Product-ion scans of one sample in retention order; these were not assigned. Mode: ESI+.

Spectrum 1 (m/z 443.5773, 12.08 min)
masses = [427.3111,423.2444,425.2797,424.2894,315.2273,407.1852,426.2951,317.0959,397.3156,395.1896,379.1467,299.1634,381.3864,313.0998,396.1015,247.0748,405.3734,413.3117]
heights = [1.00,0.90,0.86,0.63,0.36,0.34,0.32,0.27,0.25,0.22,0.17,0.16,0.16,0.15,0.14,0.14,0.14,0.13]

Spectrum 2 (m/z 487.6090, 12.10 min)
masses = [230.1196,468.2811,471.3761,469.5025,465.2406,442.2698,425.2218,467.1646,445.0220,305.0957,391.0730,469.1886,359.2342,457.1888,444.3905,192.1781,441.1497,367.2405]
heights = [1.00,0.47,0.38,0.35,0.31,0.29,0.28,0.28,0.27,0.26,0.25,0.25,0.25,0.25,0.24,0.24,0.22,0.22]

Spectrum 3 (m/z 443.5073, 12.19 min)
masses = [425.2441,423.3143,407.3002,424.2688,426.2625,188.1043,405.2820,301.2161,427.3063,173.1251,246.9311,317.2091,283.0439,299.1088,177.1561,408.2345,409.3644,231.1592]
heights = [1.00,0.31,0.27,0.25,0.24,0.19,0.13,0.12,0.11,0.10,0.08,0.07,0.07,0.07,0.06,0.06,0.06,0.06]

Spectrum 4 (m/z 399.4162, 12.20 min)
masses = [379.2482,311.2947,313.0997,212.1909,380.3358,381.2918,239.1026,382.3950,295.1965,312.1734,362.2672,265.1260,271.2082,276.8038,331.2094,146.9682,203.0258,291.1158]
heights = [1.00,0.91,0.59,0.44,0.37,0.21,0.20,0.16,0.16,0.15,0.15,0.14,0.14,0.13,0.13,0.13,0.13,0.12]

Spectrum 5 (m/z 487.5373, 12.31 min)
masses = [315.1561,468.3124,469.2365,305.1520,359.1316,485.2753,478.7276,372.4216,407.2912,364.1740,400.2765,231.0319,373.1275,470.3160,215.0847,356.1170,382.1780,213.9906]
heights = [1.00,0.93,0.85,0.53,0.42,0.37,0.34,0.33,0.30,0.27,0.26,0.23,0.22,0.22,0.21,0.21,0.21,0.20]

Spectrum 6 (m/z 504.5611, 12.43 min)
masses = [315.1843,333.2108,459.2177,316.1358,458.9113,489.2959,458.4535,334.1778,460.1685,361.1794,469.3418,486.2612,317.3627,463.2752,489.0070,379.4474,487.2785,334.3829]
heights = [1.00,0.55,0.27,0.26,0.22,0.21,0.10,0.09,0.07,0.06,0.05,0.05,0.05,0.04,0.04,0.04,0.04,0.04]

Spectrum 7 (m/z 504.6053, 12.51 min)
masses = [315.2010,333.2322,487.2047,316.1938,459.1878,489.1866,488.2694,334.1663,469.4372,458.8946,377.2361,477.2112,381.3001,458.3153,463.3042,485.3299,486.2391,461.2628]
heights = [1.00,0.48,0.45,0.30,0.20,0.20,0.18,0.12,0.09,0.08,0.08,0.07,0.06,0.06,0.05,0.05,0.04,0.04]

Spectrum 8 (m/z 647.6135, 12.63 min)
masses = [643.2798,644.2969,627.3612,603.3318,545.2717,437.1920,628.3396,626.4382,585.2734,645.2753,629.4696,527.3499,643.8903,643.5540,515.3741,531.3567,547.3000,630.5189]
heights = [1.00,0.35,0.28,0.21,0.16,0.16,0.11,0.10,0.10,0.09,0.09,0.08,0.08,0.07,0.07,0.07,0.07,0.07]

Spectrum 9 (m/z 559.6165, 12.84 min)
masses = [471.4460,397.2609,379.2718,363.2408,540.6492,366.1893,349.0866,501.2718,418.4280,512.2051,447.2091,475.2406,364.8344,278.0865,524.3660,376.3343,543.4626,375.3340]
heights = [1.00,0.86,0.65,0.63,0.60,0.57,0.56,0.54,0.53,0.45,0.45,0.43,0.42,0.41,0.40,0.37,0.36,0.33]

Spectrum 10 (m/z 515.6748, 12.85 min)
masses = [340.2718,491.0548,470.7363,381.3344,407.1815,302.2410,483.7735,479.2312,349.2405,507.3334,406.2095,474.1156,249.1466,258.0845,471.1988,337.0531,347.1497,496.2856]
heights = [1.00,0.67,0.56,0.55,0.55,0.49,0.42,0.41,0.33,0.31,0.30,0.29,0.29,0.25,0.23,0.23,0.21,0.20]

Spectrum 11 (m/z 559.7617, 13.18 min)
masses = [343.3655,542.1835,327.0217,527.1783,331.1391,393.2410,456.1466,243.1782,423.9902,427.2585,381.2092,515.2749,507.3033,323.2721,305.0219,349.0216,285.1461,249.3029]
heights = [1.00,0.75,0.70,0.46,0.40,0.31,0.28,0.26,0.25,0.20,0.19,0.18,0.16,0.15,0.15,0.14,0.14,0.13]

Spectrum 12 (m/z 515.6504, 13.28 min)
masses = [511.2148,496.4137,495.4082,469.3166,512.2839,395.1481,237.0307,511.4189,334.2927,381.2408,497.0513,452.3253,305.1109,433.3033,331.1468,399.9280,397.3198,497.2809]
heights = [1.00,0.31,0.28,0.28,0.26,0.26,0.20,0.20,0.19,0.18,0.17,0.16,0.15,0.15,0.14,0.14,0.13,0.13]

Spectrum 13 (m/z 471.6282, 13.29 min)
masses = [451.2402,467.1915,452.3097,188.1147,468.2550,259.0849,453.2824,227.1888,469.2947,435.2719,233.0532,252.1655,360.2095,393.3053,340.1469,427.2528,465.2026,385.1417]
heights = [1.00,0.96,0.76,0.53,0.52,0.27,0.26,0.25,0.24,0.23,0.23,0.22,0.20,0.16,0.15,0.13,0.12,0.12]

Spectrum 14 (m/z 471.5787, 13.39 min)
masses = [452.3143,453.2259,270.1819,463.2100,454.2673,451.3402,188.0227,357.1188,410.2093,413.3595,134.0216,437.1996,195.0226,186.2094,170.1470,460.8353,276.1468,465.1472]
heights = [1.00,0.86,0.79,0.58,0.47,0.42,0.41,0.35,0.35,0.34,0.31,0.28,0.24,0.24,0.23,0.23,0.22,0.21]

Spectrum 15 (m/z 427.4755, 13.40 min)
masses = [409.3044,407.2796,408.2503,283.0974,410.2306,367.3272,391.1979,309.2395,285.1216,237.1785,300.1159,255.1467,383.3010,148.9912,169.1156,215.1252,337.1468,170.1468]
heights = [1.00,0.85,0.53,0.35,0.34,0.23,0.20,0.18,0.16,0.15,0.15,0.14,0.14,0.13,0.12,0.12,0.12,0.12]

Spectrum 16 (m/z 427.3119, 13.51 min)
masses = [409.2763,407.2469,408.3218,391.2734,410.3351,285.1449,397.2993,301.1906,339.2285,283.0359,379.2850,381.1967,267.0098,303.1474,267.2145,243.0608,307.1815,382.3273]
heights = [1.00,0.51,0.40,0.23,0.23,0.18,0.12,0.12,0.11,0.11,0.10,0.10,0.09,0.08,0.08,0.07,0.07,0.07]

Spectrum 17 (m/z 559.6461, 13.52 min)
masses = [378.3055,555.1717,378.7758,542.3583,379.2945,557.3441,539.9872,526.0630,495.1114,513.1273,397.3537,380.2766,555.4097,443.2994,556.2174,341.3879,540.3384,543.2418]
heights = [1.00,0.31,0.28,0.22,0.21,0.17,0.17,0.15,0.14,0.12,0.11,0.11,0.09,0.09,0.08,0.08,0.07,0.07]

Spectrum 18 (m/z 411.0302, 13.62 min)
masses = [325.1841,353.2166,393.2729,172.0739,269.1583,391.2532,241.0678,285.1527,354.2224,173.0763,191.0670,283.1156,287.1880,267.1541,392.1716,326.1710,251.1644,147.0677]
heights = [1.00,0.89,0.65,0.44,0.43,0.42,0.36,0.36,0.26,0.20,0.18,0.17,0.16,0.15,0.15,0.15,0.14,0.13]

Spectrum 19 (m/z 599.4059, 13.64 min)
masses = [485.3132,487.2993,486.2792,488.3059,285.0342,581.4048,582.4232,581.1550,371.1328,555.2717]
heights = [1.00,0.66,0.21,0.13,0.13,0.09,0.05,0.05,0.04,0.03]

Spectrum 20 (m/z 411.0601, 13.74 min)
masses = [325.1666,393.2696,284.1421,241.0730,285.0913,172.1319,353.2230,267.0796,392.2917,269.1348,391.2892,339.2127,287.1409,173.0930,326.1393,283.1786,307.1310,259.1350]
heights = [1.00,0.51,0.49,0.41,0.40,0.36,0.36,0.29,0.25,0.23,0.23,0.20,0.20,0.19,0.19,0.18,0.15,0.14]

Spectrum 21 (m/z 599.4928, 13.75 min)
masses = [485.3415,515.4134,487.3421,581.4264,285.0318,486.3910,582.3969,497.3542,597.3984,488.2131,471.3362,554.3209,580.3766,557.4146,495.4275,371.1430,564.5057,344.1787]
heights = [1.00,0.95,0.47,0.42,0.37,0.29,0.24,0.23,0.13,0.13,0.12,0.12,0.12,0.11,0.10,0.10,0.10,0.10]

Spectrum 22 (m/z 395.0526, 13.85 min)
masses = [377.2666,311.2111,269.1524,293.1760,251.1034,378.2553,268.1218,307.2034,325.1668,312.1348,253.1610,265.1687,199.1451,337.1862,271.2119,201.0795,297.1783,252.1182]
heights = [1.00,0.84,0.45,0.38,0.31,0.26,0.23,0.18,0.16,0.15,0.11,0.10,0.09,0.08,0.08,0.07,0.07,0.07]

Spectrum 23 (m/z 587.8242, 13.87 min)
masses = [543.3511,541.2715,569.2556,568.5972,338.1371,571.3964,551.0279,540.1783,292.2092,504.2106,508.2720,488.2405,445.2695,311.1781,552.9708,459.4609,560.3348,327.3041]
heights = [1.00,0.81,0.78,0.66,0.63,0.63,0.60,0.54,0.50,0.46,0.46,0.39,0.39,0.38,0.32,0.29,0.29,0.26]

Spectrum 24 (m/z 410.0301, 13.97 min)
masses = [285.1473,339.1632,283.1522,286.1616,189.0741,391.2811,267.1233,269.1186,321.1994,284.1321,229.0782,340.1485,217.0261,325.1611,297.1632,257.1557,392.2077,203.0543]
heights = [1.00,0.39,0.26,0.23,0.17,0.16,0.14,0.09,0.09,0.09,0.09,0.08,0.08,0.08,0.08,0.08,0.07,0.06]

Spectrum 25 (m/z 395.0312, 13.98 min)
masses = [377.2842,269.1831,311.1783,293.1989,375.2610,268.1367,251.2045,307.2047,241.1265,283.1721,325.1829,227.1183,253.1853,215.0533,337.2225,376.3499,270.1965,267.1402]
heights = [1.00,0.75,0.71,0.46,0.42,0.36,0.31,0.21,0.16,0.15,0.15,0.14,0.13,0.13,0.12,0.12,0.12,0.11]

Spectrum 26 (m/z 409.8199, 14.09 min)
masses = [285.1570,391.2569,283.1479,367.3139,189.0514,393.3154,267.1676,339.1927,269.2201,172.0831,284.1450,353.2269,321.1751,159.1804,383.3209,217.0611,325.1673,203.0500]
heights = [1.00,0.37,0.30,0.28,0.26,0.23,0.19,0.19,0.16,0.16,0.14,0.14,0.14,0.12,0.12,0.12,0.11,0.11]

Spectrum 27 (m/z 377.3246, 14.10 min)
masses = [293.2068,251.1160,307.2006,253.1885,283.1918,294.1794,252.1544,197.1034,297.2586,269.1973,213.0961,183.1168,185.0905,227.2001,237.0980,157.0343,159.0569,199.0775]
heights = [1.00,0.41,0.29,0.26,0.21,0.18,0.15,0.13,0.10,0.10,0.10,0.10,0.09,0.07,0.07,0.07,0.07,0.07]

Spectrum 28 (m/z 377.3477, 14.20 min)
masses = [293.1904,251.1571,307.1603,249.0863,253.1609,283.2385,294.1605,297.2065,269.2346,279.2244,110.0153,252.1454,185.0801,237.1532,183.1197,195.1079,171.1790,197.1255]
heights = [1.00,0.55,0.26,0.25,0.20,0.18,0.18,0.17,0.14,0.13,0.13,0.13,0.12,0.11,0.11,0.10,0.09,0.09]

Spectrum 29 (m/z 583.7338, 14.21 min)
masses = [469.3323,470.3258,471.3079,565.2667,472.3602,467.2484]
heights = [1.00,0.24,0.17,0.08,0.08,0.06]

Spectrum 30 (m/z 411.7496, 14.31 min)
masses = [393.2719,394.3112,267.0944,268.0847,392.2318,395.2712,269.1588,383.2093,283.1916,375.3569,335.2069,285.1526,213.1155,251.2321,173.0754,286.1624,259.0498,270.1588]
heights = [1.00,0.27,0.13,0.12,0.10,0.10,0.09,0.09,0.08,0.07,0.07,0.07,0.07,0.07,0.07,0.07,0.06,0.06]

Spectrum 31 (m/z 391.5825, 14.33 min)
masses = [148.9833,268.1642,265.1224,279.0477,166.9949,373.1902,267.1741,289.1509,113.0670,278.1186,362.3774,173.1405,237.0689,269.0855,260.9592,321.2202,333.2241,266.1640]
heights = [1.00,0.31,0.29,0.28,0.26,0.17,0.13,0.07,0.07,0.07,0.07,0.06,0.06,0.06,0.06,0.06,0.05,0.05]

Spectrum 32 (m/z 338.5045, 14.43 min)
masses = [303.2991,321.2890,322.2571,149.0800,111.1292,304.3075,135.0608,226.2027,296.2106,263.2267,163.1337,233.1645,191.2112,123.0857,177.1498,283.3190,207.1840,121.0469]
heights = [1.00,0.77,0.19,0.12,0.12,0.11,0.09,0.09,0.08,0.08,0.08,0.08,0.07,0.07,0.07,0.06,0.06,0.05]

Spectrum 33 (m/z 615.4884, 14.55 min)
masses = [335.2106,557.4265,558.3988,359.2628,597.4333,336.1627,613.4343,337.2304,556.2704,598.4802,313.3663,195.0369,497.4548,399.1406,319.2360,317.2530,537.4114,551.3691]
heights = [1.00,0.95,0.37,0.27,0.21,0.19,0.16,0.15,0.15,0.13,0.12,0.11,0.10,0.09,0.07,0.07,0.07,0.07]

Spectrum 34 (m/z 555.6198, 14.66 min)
masses = [537.4014,538.4260,539.0063,525.0074,511.2375,471.3129,425.2780,355.2635,526.0916,510.3749,327.1460,536.3005,439.3729,494.3249,509.3306,442.2730,465.3704,467.2035]
heights = [1.00,0.81,0.79,0.73,0.61,0.49,0.48,0.43,0.41,0.34,0.34,0.33,0.31,0.26,0.26,0.26,0.25,0.24]

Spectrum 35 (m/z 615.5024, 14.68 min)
masses = [335.2212,359.2181,333.1507,613.4254,555.3102,557.4027,596.2581,598.4308,337.2789,569.3914,415.2205,313.1736,597.1568,581.2629,526.5176,334.2252,597.3850,497.3128]
heights = [1.00,0.90,0.71,0.70,0.65,0.58,0.46,0.43,0.30,0.25,0.25,0.23,0.23,0.22,0.20,0.20,0.19,0.18]

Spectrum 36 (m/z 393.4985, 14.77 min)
masses = [267.1032,309.1426,227.0860,268.1338,269.1044,213.1299,335.2416,251.1119,241.0666,296.1724,249.0657,185.1301,173.0721,295.1912,211.0822,199.0862,311.1191,209.1001]
heights = [1.00,0.82,0.66,0.56,0.54,0.52,0.45,0.44,0.40,0.38,0.36,0.35,0.34,0.33,0.33,0.31,0.30,0.29]

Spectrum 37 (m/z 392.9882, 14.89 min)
masses = [265.1319,266.1181,267.1439,173.0974,307.1371,211.0416,251.1218,321.1715,171.1142,237.0969,223.0723,199.1593,268.0877,225.0654,309.1819,213.1073,279.1780,239.1598]
heights = [1.00,0.72,0.43,0.38,0.15,0.13,0.12,0.12,0.10,0.09,0.09,0.09,0.09,0.08,0.08,0.08,0.08,0.07]

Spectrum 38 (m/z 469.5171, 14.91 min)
masses = [270.1768,172.1089,467.2068,409.3526,451.3191,452.3300,215.1490,425.1783,450.9291,173.1116,353.2863,271.1850,414.4595,239.1158,451.4267,450.2365,407.3364,435.7099]
heights = [1.00,0.38,0.33,0.29,0.26,0.18,0.14,0.14,0.12,0.11,0.10,0.10,0.09,0.08,0.07,0.07,0.07,0.07]

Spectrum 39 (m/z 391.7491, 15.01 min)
masses = [265.1157,267.1333,173.0613,266.1414,321.1949,149.0205,307.2017,251.1622,279.0255,171.1161,373.2391,223.0919,213.1890,183.0164,237.1046,225.0550,197.0887,239.0986]
heights = [1.00,0.88,0.80,0.68,0.36,0.31,0.27,0.27,0.20,0.17,0.17,0.16,0.15,0.15,0.14,0.13,0.13,0.13]

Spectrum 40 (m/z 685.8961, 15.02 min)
masses = [640.3260,599.2159,600.2751,683.3088,515.3361,555.4800,641.2653,559.3040,504.0851,552.4280,657.4907,681.3082,666.2686,658.3824,667.4870,651.4102,330.8433,674.2431]
heights = [1.00,0.52,0.47,0.36,0.29,0.24,0.22,0.21,0.21,0.19,0.18,0.17,0.17,0.17,0.16,0.15,0.15,0.15]

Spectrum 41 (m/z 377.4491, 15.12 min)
masses = [293.1855,251.1514,307.2283,253.1334,294.1980,283.2329,252.1736,183.1268,297.1855,227.1078,237.0729,269.1694,213.1351,225.1127,279.1017,195.0960,197.0630,157.1293]
heights = [1.00,0.73,0.35,0.32,0.25,0.18,0.17,0.17,0.13,0.11,0.11,0.11,0.10,0.10,0.09,0.09,0.09,0.08]

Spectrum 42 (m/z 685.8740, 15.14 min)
masses = [640.2925,599.2680,668.2629,612.3203,684.3419,196.1071,643.2332,683.4657,628.4617,641.3375,515.3351,667.2840,649.4419,667.9290,669.1615,197.0761,513.5233,681.1157]
heights = [1.00,0.76,0.25,0.21,0.19,0.18,0.15,0.15,0.14,0.12,0.12,0.11,0.11,0.10,0.10,0.09,0.08,0.08]

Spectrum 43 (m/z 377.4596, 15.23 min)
masses = [293.1705,251.1464,253.1545,307.1761,294.1840,283.2126,252.1683,297.2056,269.1912,183.1301,227.1405,211.1088,213.1028,209.1309,335.2442,254.1723,195.0605,199.1213]
heights = [1.00,0.43,0.29,0.21,0.20,0.19,0.14,0.13,0.12,0.11,0.10,0.10,0.09,0.08,0.07,0.07,0.07,0.07]

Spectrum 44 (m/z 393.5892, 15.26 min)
masses = [268.1533,269.1691,267.1683,335.2571,199.0986,251.1694,270.1929,375.3043,309.1951,336.2283,211.1695,291.1837,265.1375,323.1741,225.1770,297.1815,171.0530,223.1296]
heights = [1.00,0.39,0.22,0.20,0.09,0.07,0.06,0.06,0.05,0.05,0.05,0.05,0.04,0.04,0.04,0.04,0.03,0.03]

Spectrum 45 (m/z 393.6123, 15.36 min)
masses = [268.1315,269.1561,267.1218,335.2387,199.1249,251.1638,211.0903,291.1409,309.1306,249.1199,209.1356,270.1708,226.9867,213.1700]
heights = [1.00,0.41,0.21,0.14,0.10,0.09,0.06,0.06,0.06,0.05,0.04,0.04,0.03,0.03]

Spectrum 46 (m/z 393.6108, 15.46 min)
masses = [268.1635,269.1451,267.1548,335.2218,211.1353,199.1052,251.1375,227.1324,283.1775,270.1096,225.0994,309.0903,291.1664,375.2571,252.1062,265.1254]
heights = [1.00,0.38,0.21,0.10,0.09,0.08,0.07,0.06,0.06,0.05,0.04,0.04,0.04,0.04,0.04,0.03]

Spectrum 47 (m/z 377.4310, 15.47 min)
masses = [293.1663,251.1274,307.1826,253.1559,279.1614,283.1811,183.0953,294.1713,297.2055,209.1257,213.0529,269.1369,252.1290,211.0934,197.1068,227.1427,265.1146,195.0529]
heights = [1.00,0.55,0.29,0.26,0.23,0.22,0.19,0.18,0.16,0.12,0.10,0.09,0.09,0.09,0.08,0.08,0.08,0.07]

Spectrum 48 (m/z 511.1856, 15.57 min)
masses = [283.1446,327.0110,467.2026,494.4151,493.2964,491.2647,446.1949,383.2740,259.0587,284.1384,423.2823,450.2738,465.3478,492.3528,453.3194,494.9023,372.1158,371.1010]
heights = [1.00,0.46,0.43,0.31,0.25,0.24,0.23,0.21,0.20,0.20,0.19,0.19,0.19,0.18,0.18,0.17,0.15,0.14]

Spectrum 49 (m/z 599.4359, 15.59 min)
masses = [317.1612,539.3647,555.3115,597.1997,540.3567,531.3580,318.2152,581.2498,432.2058,581.4467,556.2095,315.1679,595.2656,319.1429,330.9514,199.0059,285.0850,471.2391]
heights = [1.00,0.42,0.28,0.26,0.26,0.21,0.20,0.14,0.13,0.13,0.12,0.11,0.09,0.09,0.08,0.08,0.08,0.07]

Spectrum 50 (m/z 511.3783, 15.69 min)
masses = [283.2047,495.3888,465.4212,467.3182,493.3806,494.3282,369.2151,371.1634,355.2416,492.4343,299.0544,395.0462,327.2383,343.0367,452.4281,177.0160,438.3182,424.1346]
heights = [1.00,0.81,0.70,0.55,0.44,0.43,0.41,0.40,0.38,0.38,0.33,0.32,0.31,0.31,0.31,0.28,0.26,0.26]

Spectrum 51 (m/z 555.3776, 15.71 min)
masses = [539.0023,511.1166,327.2249,311.2976,537.2692,313.1059,535.4895,536.4237,385.2010,524.9685,493.3701,495.3214,423.1600,469.2230,497.3566,449.2592,453.2958,509.2419]
heights = [1.00,0.99,0.57,0.53,0.50,0.45,0.44,0.39,0.35,0.32,0.32,0.31,0.26,0.25,0.24,0.23,0.22,0.22]

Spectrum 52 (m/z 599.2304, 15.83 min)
masses = [599.2269,317.1765,433.2502,597.3842,555.1832,581.1445,481.3458,497.2859,511.2002,513.2001,493.2574,467.3100,582.2594,583.4419,580.4705,581.3184,273.1409,538.3568]
heights = [1.00,0.29,0.26,0.22,0.21,0.16,0.13,0.11,0.10,0.10,0.09,0.08,0.08,0.08,0.07,0.06,0.06,0.06]

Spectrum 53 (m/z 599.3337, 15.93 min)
masses = [555.1993,597.4071,317.1628,433.1865,581.4014,511.2151,537.2433,481.3198,433.3599,319.1577,582.5042,588.3655,539.2849,273.1620,285.0671,541.3250,581.1397,309.3342]
heights = [1.00,0.52,0.45,0.41,0.33,0.30,0.29,0.29,0.23,0.22,0.20,0.19,0.19,0.18,0.18,0.18,0.17,0.17]

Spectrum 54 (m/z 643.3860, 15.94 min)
masses = [641.4664,473.1267,475.1676,599.2274,347.2420,556.1854,581.1801,600.2723,555.2593,537.3244,284.2826,474.1025,574.8990,583.3580,625.4573,422.4105,625.2640,627.5258]
heights = [1.00,0.97,0.74,0.53,0.39,0.38,0.37,0.33,0.32,0.32,0.31,0.30,0.26,0.26,0.26,0.25,0.25,0.24]

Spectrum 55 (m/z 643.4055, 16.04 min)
masses = [641.4536,473.1624,599.2322,283.3000,475.0833,625.4917,474.2254,497.3724,582.2529,511.2328,284.2203,449.1543,493.2715,528.2743,555.2368,623.3683,626.1329,627.4778]
heights = [1.00,0.88,0.63,0.55,0.53,0.45,0.39,0.38,0.28,0.28,0.26,0.26,0.24,0.23,0.22,0.22,0.22,0.21]

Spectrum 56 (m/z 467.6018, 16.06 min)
masses = [421.2419,239.0501,451.2177,355.0527,422.1921,449.2874,353.3810,450.3355,259.0610,409.1981,423.1335,226.2083,283.0553,198.8630,169.1796,420.3069,191.1020,325.1097]
heights = [1.00,0.95,0.76,0.69,0.65,0.59,0.46,0.45,0.36,0.36,0.35,0.35,0.32,0.32,0.27,0.25,0.24,0.24]

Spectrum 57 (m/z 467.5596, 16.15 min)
masses = [421.2669,259.0641,239.1079,423.2526,422.3337,283.0703,451.2126,355.0110,449.2477,196.0809,451.4171,353.2313,161.0059,296.2733,420.2055,450.4536,284.0592,173.0605]
heights = [1.00,0.58,0.48,0.46,0.36,0.35,0.33,0.29,0.28,0.25,0.21,0.20,0.17,0.15,0.14,0.14,0.14,0.13]

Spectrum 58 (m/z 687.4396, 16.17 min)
masses = [640.3045,641.3148,600.2357,668.3096,643.3083,439.3852,196.1015,669.2145,644.2449,599.3337,527.3706,669.4008,555.2603,457.3829,642.2065,517.2825,685.4196,405.3307]
heights = [1.00,0.30,0.20,0.18,0.13,0.13,0.11,0.11,0.08,0.07,0.07,0.07,0.06,0.06,0.06,0.06,0.05,0.05]

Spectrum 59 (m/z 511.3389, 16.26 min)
masses = [327.1336,283.1204,467.1692,493.2128,493.3927,343.1144,371.2021,380.0864,494.3356,259.0989,383.2694,449.2315,495.1634,465.3677,256.3083,215.1130,466.3888,317.1447]
heights = [1.00,0.82,0.74,0.55,0.55,0.54,0.50,0.45,0.40,0.32,0.32,0.31,0.29,0.28,0.27,0.26,0.25,0.24]

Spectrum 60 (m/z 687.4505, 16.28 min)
masses = [640.3001,641.3140,668.3336,600.2149,643.2908,517.3539,682.4677,685.3886,515.3773,196.0546,642.2774,214.0973,614.2009,537.2133,683.3287,644.2634,651.3862,601.2974]
heights = [1.00,0.32,0.22,0.19,0.14,0.11,0.09,0.08,0.08,0.08,0.07,0.07,0.05,0.05,0.05,0.05,0.05,0.05]

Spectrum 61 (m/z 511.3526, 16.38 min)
masses = [465.3138,467.2163,283.1060,327.0824,493.2583,495.2707,343.0373,494.2488,371.1242,449.2822,468.1492,324.2466,509.3001,476.1780,296.3342,228.2092,383.1068,500.3115]
heights = [1.00,0.95,0.90,0.81,0.74,0.63,0.57,0.50,0.46,0.35,0.33,0.31,0.28,0.22,0.22,0.22,0.22,0.21]

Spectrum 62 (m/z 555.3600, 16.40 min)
masses = [511.2117,551.2958,327.1364,539.2795,537.3260,535.4026,405.0854,512.2129,423.1476,493.1873,538.4506,525.0085,283.1207,536.3340,371.1117,467.2885,465.2604,494.0556]
heights = [1.00,0.53,0.52,0.52,0.39,0.36,0.29,0.29,0.27,0.27,0.25,0.24,0.24,0.24,0.21,0.19,0.18,0.17]

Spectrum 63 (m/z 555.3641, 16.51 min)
masses = [539.0586,509.2600,537.1848,467.2825,371.1280,524.9584,511.2878,538.1582,512.2166,297.2805,313.0842,535.3344,536.6144,385.2791,373.9284,449.2497,405.0681,261.1252]
heights = [1.00,0.79,0.70,0.69,0.66,0.64,0.59,0.55,0.54,0.50,0.49,0.46,0.41,0.41,0.40,0.39,0.38,0.38]

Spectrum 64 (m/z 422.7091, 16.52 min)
masses = [336.2714,337.2414,134.1041,350.2027,322.2130,148.1111,377.3511,351.2734,338.2626,296.2386]
heights = [1.00,0.41,0.26,0.12,0.10,0.10,0.08,0.07,0.06,0.05]

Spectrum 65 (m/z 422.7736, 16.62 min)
masses = [336.2508,337.2672,134.1037,148.1327,350.2954,322.2357,351.2314,338.2370]
heights = [1.00,0.27,0.16,0.09,0.08,0.07,0.04,0.03]

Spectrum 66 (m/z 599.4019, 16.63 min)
masses = [317.1906,555.2048,436.4435,581.2305,467.1865,580.3700,597.4508,499.3698,511.1966,371.1634,301.1157,433.2238,591.8049,512.2765,199.0842,272.9488,493.1460,500.2656]
heights = [1.00,0.48,0.28,0.21,0.21,0.17,0.16,0.16,0.14,0.13,0.11,0.11,0.11,0.11,0.10,0.10,0.09,0.09]

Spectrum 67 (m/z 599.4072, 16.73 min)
masses = [555.2902,317.1066,397.2267,537.2960,467.2009,581.3322,499.3950,371.2343,415.1128,343.2423,485.4281,511.1957,493.2174,436.1487,552.3352,449.1863,547.4906,398.2242]
heights = [1.00,0.89,0.61,0.54,0.45,0.40,0.38,0.38,0.35,0.35,0.30,0.29,0.28,0.28,0.27,0.26,0.26,0.26]

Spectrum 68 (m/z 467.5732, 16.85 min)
masses = [421.2679,239.1456,283.0345,451.2898,423.1421,422.2003,449.2334,259.0723,448.4011,450.1091,409.3212,217.1704,285.1839,354.9880,325.1976,297.2573,311.1042,366.1032]
heights = [1.00,0.81,0.78,0.77,0.64,0.62,0.56,0.46,0.40,0.39,0.30,0.29,0.29,0.28,0.24,0.23,0.23,0.22]

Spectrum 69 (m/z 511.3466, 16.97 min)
masses = [467.1964,303.0327,253.2271,465.3347,283.0952,495.3567,493.3195,371.0258,494.2625,296.2244,443.4373,327.1592,284.1937,395.2926,343.0399,252.0529,492.4107,491.3777]
heights = [1.00,0.90,0.71,0.67,0.56,0.52,0.35,0.34,0.32,0.27,0.26,0.25,0.25,0.24,0.23,0.21,0.21,0.21]

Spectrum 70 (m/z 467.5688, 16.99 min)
masses = [421.2473,283.1101,423.1841,451.2712,239.0665,355.1219,259.0878,425.1479,311.0242,449.2965,380.2454,379.1737,191.1077,198.8674,424.3871,261.0884,422.2007,194.9437]
heights = [1.00,0.69,0.65,0.63,0.52,0.42,0.32,0.27,0.26,0.21,0.21,0.21,0.20,0.18,0.18,0.18,0.17,0.17]

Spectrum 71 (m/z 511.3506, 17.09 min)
masses = [327.1476,467.1943,283.1138,343.0942,342.7976,494.4351,344.1329,495.2664,465.4276,493.2251,491.2781,371.0161,261.0610,492.3820,256.2922,324.1780,468.2711,509.3802]
heights = [1.00,0.89,0.75,0.39,0.38,0.35,0.33,0.32,0.31,0.28,0.25,0.24,0.23,0.22,0.20,0.20,0.19,0.18]

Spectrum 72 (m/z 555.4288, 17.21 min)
masses = [511.2280,538.5679,371.2239,539.0316,537.2114,467.2108,327.0718,297.3662,222.1266,367.0530,372.0579,481.3657,539.3624,318.0535,270.1782,386.9646,423.1306,449.3854]
heights = [1.00,0.67,0.44,0.44,0.39,0.38,0.31,0.26,0.24,0.23,0.23,0.23,0.22,0.21,0.20,0.19,0.19,0.17]

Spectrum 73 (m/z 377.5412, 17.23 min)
masses = [293.2072,251.1431,253.1513,294.1888,283.1974,307.1500,213.1455,252.0800,269.2021,227.1166,297.2153,211.0826,157.0555,237.1005,295.2271,197.0704,335.2076,183.0917]
heights = [1.00,0.38,0.26,0.21,0.21,0.18,0.13,0.12,0.12,0.10,0.10,0.09,0.09,0.08,0.08,0.08,0.08,0.07]

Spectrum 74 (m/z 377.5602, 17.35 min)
masses = [293.1863,251.1201,253.1318,307.1495,294.2032,197.0991,283.1728,297.1925,183.0887,227.1178,195.0136,311.1080,252.1457,237.1052,279.2182,225.1163,239.0895,321.1569]
heights = [1.00,0.32,0.29,0.28,0.24,0.18,0.17,0.16,0.15,0.12,0.12,0.12,0.11,0.10,0.09,0.09,0.08,0.08]

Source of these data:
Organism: Fungi
Mass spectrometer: amaZon X
Preparation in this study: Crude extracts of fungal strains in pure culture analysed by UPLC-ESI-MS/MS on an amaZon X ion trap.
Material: crude extract of pure fungal culture
Method: UPLC-ESI-MS/MS, amaZon X
Setting: root endosphere isolate
Project: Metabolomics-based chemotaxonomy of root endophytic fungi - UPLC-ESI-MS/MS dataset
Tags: Endophytes, Fungi
